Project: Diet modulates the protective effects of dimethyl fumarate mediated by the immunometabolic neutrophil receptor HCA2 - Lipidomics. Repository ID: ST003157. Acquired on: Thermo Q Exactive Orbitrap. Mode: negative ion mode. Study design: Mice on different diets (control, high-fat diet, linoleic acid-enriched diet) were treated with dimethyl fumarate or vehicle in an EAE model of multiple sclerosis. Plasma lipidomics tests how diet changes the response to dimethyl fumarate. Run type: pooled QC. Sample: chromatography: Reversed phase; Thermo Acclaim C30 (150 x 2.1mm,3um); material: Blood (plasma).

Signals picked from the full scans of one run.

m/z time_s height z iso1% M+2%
666.844 872 1.1e5 1 15 -
738.892 872 9.9e4 - - -
529.422 872 8.3e4 - - -
646.860 872 7.9e4 - - -
860.851 872 7.9e4 - - -
802.563 872 7.7e4 - - -
578.872 872 7.0e4 - - -
565.441 872 6.8e4 1 42 -
806.880 872 6.8e4 - - -
384.936 872 6.0e4 - - -
748.848 872 5.6e4 - - -
466.940 872 5.3e4 - - -
544.883 872 5.1e4 - - -
874.867 872 5.0e4 - - -
928.840 872 5.0e4 - - -
592.461 872 4.9e4 1 47 -
362.168 872 4.6e4 - - -
582.883 872 3.9e4 - - -
694.870 872 3.9e4 - - -
300.006 872 3.7e4 - - -
996.828 872 3.7e4 - - -
409.313 872 3.5e4 - - -
616.931 872 3.4e4 - - -
564.939 872 3.3e4 - - -
840.800 872 3.2e4 - - -
640.844 872 3.2e4 - - -
297.154 872 3.1e4 - - -
762.858 872 3.1e4 - - -
698.876 872 3.0e4 - - -
630.889 872 2.9e4 - - -
772.811 872 2.9e4 - - -
766.864 872 2.9e4 - - -
884.823 872 2.9e4 - - -
830.846 872 2.9e4 - - -
708.385 872 2.8e4 - - -
728.863 872 2.7e4 - - -
814.646 873 1.3e5 1 50 -
768.640 873 7.5e4 1 50 -
714.848 873 6.6e4 - - -
754.579 873 6.0e4 1 61 -
378.155 873 5.6e4 - - -
782.835 873 5.5e4 - - -
510.883 873 5.1e4 - - -
942.855 873 4.5e4 - - -
605.892 873 4.2e4 - - -
632.927 873 3.7e4 - - -
850.823 873 3.4e4 - - -
514.896 873 3.3e4 - - -
796.851 873 3.2e4 - - -
918.812 873 3.0e4 - - -
1028.435 873 2.9e4 - - -
916.573 873 2.9e4 - - -
741.867 873 2.8e4 - - -
752.908 873 2.7e4 - - -
800.667 876 2.2e5 1 50 18
783.642 876 9.3e4 1 52 -
836.644 876 6.0e4 1 53 45
766.544 876 4.8e4 1 40 -
1115.615 876 4.8e4 1 70 -
889.719 876 4.7e4 1 57 -
984.713 876 3.2e4 1 78 -
846.673 877 2.8e5 1 55 15
1482.911 877 2.6e5 1 85 40
911.654 877 1.5e5 1 56 15
862.602 877 9.6e4 1 59 -
792.617 877 8.9e4 1 53 -
979.641 877 8.4e4 1 54 -
1047.630 877 6.1e4 1 53 -
914.661 877 5.8e4 1 58 -
1183.603 877 4.3e4 1 53 -
796.553 877 4.2e4 1 39 -
1550.897 877 3.7e4 1 109 47
513.434 877 3.5e4 - - -
1470.912 877 3.3e4 1 80 -
656.515 877 3.1e4 - - -
1251.590 877 2.9e4 - - -
728.565 879 1.7e5 1 46 -
814.602 880 3.7e5 1 47 15
882.590 880 6.6e4 1 53 17
940.573 880 4.9e4 1 53 -
970.726 880 2.8e4 1 60 36
1076.550 880 2.8e4 1 61 -
872.586 882 8.6e4 1 66 18
1016.733 882 5.4e4 1 56 -
1008.562 882 4.0e4 1 60 -
950.578 882 3.4e4 1 57 -
1018.565 882 3.3e4 1 42 -
894.664 884 1.1e5 1 58 -
682.531 884 3.7e4 1 45 -
818.631 886 1.4e5 1 55 -
846.566 890 1.5e5 1 54 -
914.555 890 6.4e4 1 63 -
982.540 890 5.0e4 - - -
650.364 890 3.5e4 - - -
1214.602 891 8.7e4 1 79 -
824.664 891 6.5e4 1 54 -
336.859 891 6.0e4 - - -
1297.540 891 5.2e4 1 100 -
1290.576 891 5.2e4 - - -
1392.551 891 5.0e4 - - -
